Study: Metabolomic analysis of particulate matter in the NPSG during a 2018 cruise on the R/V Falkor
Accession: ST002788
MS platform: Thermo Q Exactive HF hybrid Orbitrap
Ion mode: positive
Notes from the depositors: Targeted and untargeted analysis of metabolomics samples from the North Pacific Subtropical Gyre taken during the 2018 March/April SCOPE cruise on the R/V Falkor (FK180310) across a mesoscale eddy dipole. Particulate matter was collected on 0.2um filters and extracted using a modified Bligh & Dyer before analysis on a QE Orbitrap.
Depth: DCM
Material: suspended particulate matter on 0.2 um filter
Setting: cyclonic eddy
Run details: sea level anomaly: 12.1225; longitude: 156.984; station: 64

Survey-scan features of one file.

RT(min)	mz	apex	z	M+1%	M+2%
1.94	143.107	8.4e4	-	-	-
1.94	152.082	6.8e4	-	-	-
1.94	392.265	6.3e4	-	-	-
1.94	222.149	5.1e4	-	-	-
1.94	289.165	4.9e4	-	-	-
1.96	188.958	9.0e4	-	-	-
1.96	153.128	8.9e4	-	-	-
1.96	190.958	8.4e4	-	-	-
1.96	397.912	8.2e4	-	-	-
1.96	127.112	6.4e4	-	-	-
1.96	309.168	5.2e4	-	-	-
1.96	388.233	5.1e4	-	-	-
1.96	358.222	4.6e4	-	-	-
1.97	316.176	9.2e4	-	-	-
1.97	376.197	6.2e4	-	-	-
1.97	167.118	5.0e4	-	-	-
1.97	205.123	4.8e4	-	-	-
1.99	323.147	5.6e4	-	-	-
1.99	118.123	5.3e4	-	-	-
1.99	397.184	4.4e4	-	-	-
2.00	117.091	9.3e4	-	-	-
2.00	117.103	8.1e4	-	-	-
2.00	122.072	5.9e4	-	-	-
2.00	140.079	5.1e4	-	-	-
2.02	218.139	1.8e5	-	-	-
2.02	152.128	1.8e5	-	-	-
2.02	169.050	1.3e5	-	-	-
2.02	235.132	4.6e4	-	-	-
2.03	212.149	2.7e5	-	-	-
2.03	217.107	1.6e5	-	-	-
2.03	301.126	1.3e5	-	-	-
2.03	168.102	1.2e5	-	-	-
2.03	225.123	9.0e4	-	-	-
2.03	339.180	5.1e4	-	-	-
2.05	165.091	3.1e5	-	-	-
2.05	127.076	2.9e5	-	-	-
2.05	167.107	2.7e5	-	-	-
2.05	125.060	2.6e5	-	-	-
2.05	286.128	2.5e5	-	-	-
2.05	199.097	2.3e5	-	-	-
2.05	308.171	2.2e5	-	-	-
2.05	119.086	2.2e5	-	-	-
2.05	201.112	2.2e5	-	-	-
2.05	210.160	2.2e5	-	-	-
2.05	234.077	1.6e5	-	-	-
2.05	198.149	1.5e5	-	-	-
2.05	187.144	1.3e5	-	-	-
2.05	151.076	1.3e5	-	-	-
2.05	199.133	9.6e4	-	-	-
2.05	284.149	9.5e4	-	-	-
2.05	98.069	9.5e4	-	-	-
2.05	83.050	8.9e4	-	-	-
2.05	216.160	8.8e4	-	-	-
2.05	98.061	8.4e4	-	-	-
2.05	229.107	8.0e4	-	-	-
2.05	203.092	7.4e4	-	-	-
2.05	106.066	7.1e4	-	-	-
2.05	216.123	7.1e4	-	-	-
2.05	184.097	6.6e4	-	-	-
2.05	142.123	6.5e4	-	-	-
2.05	153.102	6.4e4	-	-	-
2.05	275.149	6.0e4	-	-	-
2.05	221.117	5.9e4	-	-	-
2.05	366.249	5.7e4	-	-	-
2.05	110.105	5.6e4	-	-	-
2.05	126.092	5.4e4	-	-	-
2.06	185.081	2.8e5	-	-	-
2.06	171.065	2.0e5	-	-	-
2.06	264.144	1.8e5	-	-	-
2.06	226.144	1.3e5	-	-	-
2.06	121.065	1.2e5	-	-	-
2.06	242.139	1.1e5	-	-	-
2.06	228.123	1.1e5	-	-	-
2.06	226.108	1.1e5	-	-	-
2.06	156.102	1.0e5	-	-	-
2.06	247.167	1.0e5	-	-	-
2.06	210.113	9.7e4	-	-	-
2.06	232.118	9.3e4	-	-	-
2.06	227.090	8.5e4	-	-	-
2.06	141.055	8.1e4	-	-	-
2.06	202.922	7.9e4	-	-	-
2.06	202.108	7.7e4	-	-	-
2.06	220.118	6.6e4	-	-	-
2.06	198.113	6.1e4	-	-	-
2.06	274.129	5.8e4	-	-	-
2.06	240.123	5.8e4	-	-	-
2.06	129.055	5.6e4	-	-	-
2.06	87.056	5.2e4	-	-	-
2.08	101.071	6.0e4	-	-	-
2.08	392.265	5.3e4	-	-	-
2.08	128.107	4.8e4	-	-	-
2.10	113.071	5.8e4	-	-	-
2.11	212.128	2.0e5	-	-	-
2.11	225.208	8.8e4	-	-	-
2.11	218.103	5.6e4	-	-	-
2.11	188.942	5.0e4	-	-	-
2.13	188.092	5.1e4	-	-	-
2.14	130.086	2.9e5	-	-	-
2.14	120.973	2.8e5	-	-	-
2.14	214.108	7.4e4	-	-	-
2.14	162.929	6.5e4	-	-	-
2.14	339.180	5.7e4	-	-	-
2.14	344.207	5.2e4	-	-	-
2.14	142.086	4.5e4	-	-	-
2.14	105.043	4.3e4	-	-	-
2.14	336.326	4.3e4	-	-	-
2.14	103.087	4.2e4	-	-	-
2.14	281.175	4.0e4	-	-	-
2.16	89.060	1.2e5	-	-	-
2.16	173.080	8.7e4	-	-	-
2.16	118.123	5.8e4	-	-	-
2.16	83.086	5.1e4	-	-	-
2.16	187.945	5.0e4	-	-	-
2.16	315.301	4.7e4	-	-	-
2.21	147.092	4.8e4	-	-	-
2.22	102.034	8.0e4	-	-	-
2.22	142.123	5.1e4	-	-	-
2.22	157.170	4.2e4	-	-	-
2.22	105.045	4.2e4	-	-	-
2.24	172.116	6.8e4	-	-	-
2.24	178.087	5.1e4	-	-	-
2.24	398.873	4.5e4	-	-	-
2.24	88.040	4.1e4	-	-	-
2.25	223.094	2.1e5	-	-	-
2.25	397.912	7.4e4	-	-	-
2.25	124.004	7.4e4	-	-	-
2.25	123.007	6.9e4	-	-	-
2.25	399.912	6.6e4	-	-	-
2.25	165.071	6.3e4	-	-	-
2.25	96.958	6.2e4	-	-	-
2.25	142.052	5.8e4	-	-	-
2.25	464.845	5.5e4	-	-	-
2.25	136.022	4.2e4	-	-	-
2.27	166.046	8.8e4	-	-	-
2.27	163.033	7.7e4	-	-	-
2.27	190.957	6.3e4	-	-	-
2.27	90.056	5.3e4	-	-	-
2.27	180.045	4.4e4	-	-	-
2.28	82.538	4.5e4	-	-	-
2.28	119.090	4.1e4	-	-	-
2.30	200.128	1.8e5	-	-	-
2.30	147.081	8.3e4	-	-	-
2.30	94.548	6.5e4	-	-	-
2.30	446.847	4.9e4	-	-	-
2.30	96.045	4.8e4	-	-	-
2.30	345.191	4.0e4	-	-	-
2.32	116.119	9.0e4	-	-	-
2.32	90.092	5.9e4	-	-	-
2.32	358.222	4.9e4	-	-	-
2.32	241.004	4.1e4	-	-	-
2.35	357.099	1.1e5	-	-	-
2.35	164.107	5.3e4	-	-	-
2.35	190.073	4.3e4	-	-	-
2.35	99.092	4.1e4	-	-	-
2.35	130.134	3.8e4	-	-	-
2.36	135.097	1.1e5	-	-	-
2.36	138.055	6.1e4	-	-	-
2.36	169.069	4.9e4	-	-	-
2.36	434.275	4.6e4	-	-	-
2.36	208.939	4.4e4	-	-	-
2.36	84.056	4.0e4	-	-	-
2.39	101.071	5.9e4	-	-	-
2.39	103.087	4.5e4	-	-	-
2.39	126.092	4.2e4	-	-	-
2.41	232.191	5.1e4	-	-	-
2.42	314.185	1.1e5	-	-	-
2.42	268.155	4.9e4	-	-	-
2.42	374.254	3.8e4	-	-	-
2.44	117.103	4.2e4	-	-	-
2.44	281.175	3.9e4	-	-	-
2.46	151.092	6.1e4	-	-	-
2.46	136.022	4.1e4	-	-	-
2.47	251.985	4.7e4	-	-	-
2.49	85.029	4.6e4	-	-	-
2.49	102.128	3.9e4	-	-	-
2.50	192.096	5.2e4	-	-	-
2.50	167.154	4.9e4	-	-	-
2.50	310.186	4.7e4	-	-	-
2.50	373.094	4.7e4	-	-	-
2.50	315.191	4.3e4	-	-	-
2.52	357.152	5.5e4	-	-	-
2.52	152.082	5.0e4	-	-	-
2.52	165.071	4.7e4	-	-	-
2.53	343.212	5.4e4	-	-	-
2.53	208.939	4.5e4	-	-	-
2.55	79.022	8.0e4	-	-	-
2.55	137.107	4.7e4	-	-	-
2.56	203.092	5.0e4	-	-	-
2.56	161.133	4.7e4	-	-	-
2.56	105.043	4.7e4	-	-	-
2.58	97.040	1.0e5	-	-	-
2.58	96.045	5.2e4	-	-	-
2.58	432.259	5.2e4	-	-	-
2.58	402.883	4.6e4	-	-	-
2.58	244.118	4.0e4	-	-	-
2.58	126.092	4.0e4	-	-	-
2.59	168.096	1.8e5	-	-	-
2.59	220.154	5.6e4	-	-	-
2.59	212.136	4.9e4	-	-	-
2.62	140.079	4.3e4	-	-	-
2.62	162.929	4.1e4	-	-	-
2.64	142.123	5.6e4	-	-	-
2.64	167.093	5.1e4	-	-	-
2.64	84.056	4.7e4	-	-	-
2.64	103.087	4.2e4	-	-	-
2.67	123.007	5.1e4	-	-	-
2.67	397.184	5.0e4	-	-	-
2.67	358.222	4.5e4	-	-	-
2.69	175.039	1.8e5	-	-	-
2.70	131.075	8.9e4	-	-	-
2.70	235.133	5.7e4	-	-	-
2.70	381.231	5.1e4	-	-	-
2.70	309.131	5.0e4	-	-	-
2.70	310.311	4.9e4	-	-	-
2.70	366.249	4.8e4	-	-	-
2.70	259.154	4.7e4	-	-	-
2.70	427.231	4.7e4	-	-	-
2.72	292.212	6.0e4	-	-	-
2.72	385.221	5.2e4	-	-	-
2.72	167.118	4.7e4	-	-	-
2.72	205.123	4.5e4	-	-	-
2.73	287.089	6.1e4	-	-	-
2.73	381.189	4.0e4	-	-	-
2.75	310.186	5.2e4	-	-	-
2.75	243.207	4.1e4	-	-	-
2.78	142.052	4.8e4	-	-	-
2.78	323.147	4.6e4	-	-	-
2.78	101.071	4.5e4	-	-	-
2.78	397.184	4.5e4	-	-	-
2.78	126.092	4.4e4	-	-	-
2.78	110.069	4.3e4	-	-	-
2.79	434.275	5.0e4	-	-	-
2.82	157.170	4.6e4	-	-	-
2.82	140.107	4.3e4	-	-	-
2.84	265.143	5.3e4	-	-	-
2.84	317.160	4.9e4	-	-	-
2.84	130.958	4.8e4	-	-	-
2.84	321.211	4.0e4	-	-	-
2.86	240.123	5.1e4	-	-	-
2.86	221.154	4.9e4	-	-	-
2.86	110.105	4.9e4	-	-	-
2.86	117.103	4.9e4	-	-	-
2.86	198.113	4.7e4	-	-	-
2.86	345.131	3.8e4	-	-	-
2.87	83.086	4.9e4	-	-	-
2.93	136.062	5.8e4	-	-	-
2.93	268.155	4.7e4	-	-	-
2.93	281.174	4.6e4	-	-	-
2.95	128.071	8.9e4	-	-	-
2.95	278.196	5.7e4	-	-	-
2.95	106.066	4.4e4	-	-	-
2.96	235.913	2.0e5	-	-	-
2.96	383.205	5.6e4	-	-	-
2.96	89.060	4.4e4	-	-	-
2.98	252.109	1.5e5	-	-	-
2.98	103.956	8.4e4	-	-	-
2.98	270.134	7.6e4	-	-	-
2.98	113.071	5.4e4	-	-	-
2.98	205.122	5.3e4	-	-	-
2.98	241.004	4.9e4	-	-	-
2.98	230.175	4.9e4	-	-	-
2.98	256.155	4.8e4	-	-	-
2.98	184.097	4.6e4	-	-	-
2.98	107.050	3.9e4	-	-	-
2.99	392.265	6.1e4	-	-	-
2.99	118.123	5.4e4	-	-	-
2.99	432.259	4.9e4	-	-	-
2.99	137.984	4.3e4	-	-	-
2.99	343.212	4.1e4	-	-	-
3.01	237.911	6.0e4	-	-	-
3.01	259.154	4.3e4	-	-	-
3.02	233.915	2.4e5	-	-	-
3.02	243.159	5.8e4	-	-	-
3.04	339.180	5.3e4	-	-	-
3.07	402.249	4.6e4	-	-	-
3.07	193.086	4.3e4	-	-	-
3.07	173.100	4.0e4	-	-	-
3.10	93.045	6.4e4	-	-	-
3.10	105.043	4.9e4	-	-	-
3.10	136.022	4.6e4	-	-	-
3.10	278.212	4.6e4	-	-	-
3.10	366.249	4.5e4	-	-	-
3.10	101.071	4.0e4	-	-	-
3.10	90.056	3.8e4	-	-	-
3.12	97.102	4.2e4	-	-	-
3.19	220.154	5.1e4	-	-	-
3.21	383.153	1.0e5	-	-	-
3.21	125.079	6.7e4	-	-	-
3.21	309.169	5.5e4	-	-	-
3.21	147.081	5.3e4	-	-	-
3.22	154.080	1.0e5	-	-	-
3.22	159.117	6.3e4	-	-	-
3.22	126.092	4.9e4	-	-	-
3.22	362.181	4.4e4	-	-	-
3.22	128.107	3.9e4	-	-	-
3.25	172.091	9.3e4	-	-	-
3.25	273.095	5.7e4	-	-	-
3.25	385.221	4.7e4	-	-	-
3.25	241.004	4.3e4	-	-	-
3.27	150.113	2.0e5	-	-	-
3.27	367.173	4.6e4	-	-	-
3.29	339.142	6.0e4	-	-	-
3.29	373.094	3.9e4	-	-	-
3.30	167.118	5.3e4	-	-	-
3.30	105.043	4.8e4	-	-	-
3.30	388.233	4.4e4	-	-	-
3.32	161.005	6.6e4	-	-	-
3.32	244.191	5.4e4	-	-	-
3.33	369.227	4.6e4	-	-	-
3.33	381.231	4.4e4	-	-	-
3.35	359.168	5.2e4	-	-	-
3.35	212.136	5.2e4	-	-	-
3.35	235.133	4.8e4	-	-	-
3.35	259.154	4.6e4	-	-	-
3.35	157.170	4.6e4	-	-	-
3.35	101.108	4.3e4	-	-	-
3.35	137.984	4.2e4	-	-	-
3.36	271.190	6.1e4	-	-	-
3.38	110.105	5.4e4	-	-	-
3.38	137.133	5.3e4	-	-	-
3.38	258.170	4.9e4	-	-	-
3.38	279.158	4.2e4	-	-	-
3.38	136.022	3.8e4	-	-	-
3.39	223.097	5.8e4	-	-	-
3.39	345.191	5.2e4	-	-	-
3.39	137.107	5.1e4	-	-	-
3.41	196.091	8.9e4	-	-	-
3.41	230.175	5.0e4	-	-	-
3.41	434.275	4.7e4	-	-	-
3.42	122.071	6.4e4	-	-	-
3.42	432.259	5.4e4	-	-	-
3.42	214.108	4.2e4	-	-	-
3.45	164.101	1.4e5	-	-	-
3.47	150.085	1.1e5	-	-	-
3.47	101.071	8.5e4	-	-	-
3.47	85.077	6.9e4	-	-	-
3.47	87.056	6.0e4	-	-	-
3.49	84.056	4.5e4	-	-	-
3.49	323.147	4.1e4	-	-	-
3.53	319.195	5.9e4	-	-	-
3.53	167.154	4.7e4	-	-	-
3.55	284.149	4.0e4	-	-	-
3.56	184.097	5.5e4	-	-	-
3.56	256.264	5.0e4	-	-	-
3.56	367.173	4.4e4	-	-	-
3.56	188.092	4.3e4	-	-	-
3.56	157.170	4.1e4	-	-	-
3.56	157.122	4.0e4	-	-	-
3.58	273.089	2.1e5	-	-	-
3.58	161.133	5.1e4	-	-	-
3.58	265.143	4.7e4	-	-	-
3.58	362.181	4.5e4	-	-	-
3.59	215.164	1.5e5	-	-	-
3.59	359.206	4.5e4	-	-	-
3.59	358.222	4.4e4	-	-	-
3.64	97.102	4.5e4	-	-	-
3.65	376.197	6.8e4	-	-	-
3.65	119.069	5.7e4	-	-	-
3.65	373.094	5.4e4	-	-	-
3.65	126.092	5.1e4	-	-	-
3.65	107.050	5.0e4	-	-	-
3.67	222.149	6.2e4	-	-	-
3.67	269.100	5.3e4	-	-	-
3.67	357.152	5.1e4	-	-	-
3.67	366.249	4.8e4	-	-	-
3.67	137.984	4.5e4	-	-	-
3.70	448.254	5.9e4	-	-	-
3.70	221.154	5.6e4	-	-	-
3.70	339.180	5.5e4	-	-	-
3.70	244.118	5.5e4	-	-	-
3.72	115.087	5.6e4	-	-	-
3.73	147.117	8.8e4	-	-	-
3.73	332.171	7.9e4	-	-	-
3.73	343.212	5.0e4	-	-	-
3.73	359.207	4.9e4	-	-	-
3.73	381.189	4.4e4	-	-	-
3.75	141.114	8.5e4	-	-	-
3.75	289.165	6.6e4	-	-	-
3.75	281.174	6.5e4	-	-	-
3.75	244.191	6.1e4	-	-	-
3.75	212.136	5.6e4	-	-	-
3.75	205.122	5.4e4	-	-	-
3.75	140.107	5.2e4	-	-	-
3.75	338.181	4.3e4	-	-	-
3.76	215.128	2.5e5	-	-	-
3.76	374.217	9.4e4	-	-	-
3.76	149.060	5.5e4	-	-	-
3.76	71.050	5.4e4	-	-	-
3.76	101.071	5.3e4	-	-	-
3.76	388.233	5.3e4	-	-	-
3.76	240.142	5.1e4	-	-	-
3.76	115.123	4.1e4	-	-	-
3.78	99.081	1.9e5	-	-	-
3.78	120.033	1.1e5	-	-	-
3.78	269.175	1.1e5	-	-	-
3.78	433.095	9.6e4	-	-	-
3.78	143.070	8.6e4	-	-	-
3.78	278.211	5.7e4	-	-	-
3.78	240.123	5.7e4	-	-	-
3.78	396.223	5.5e4	-	-	-
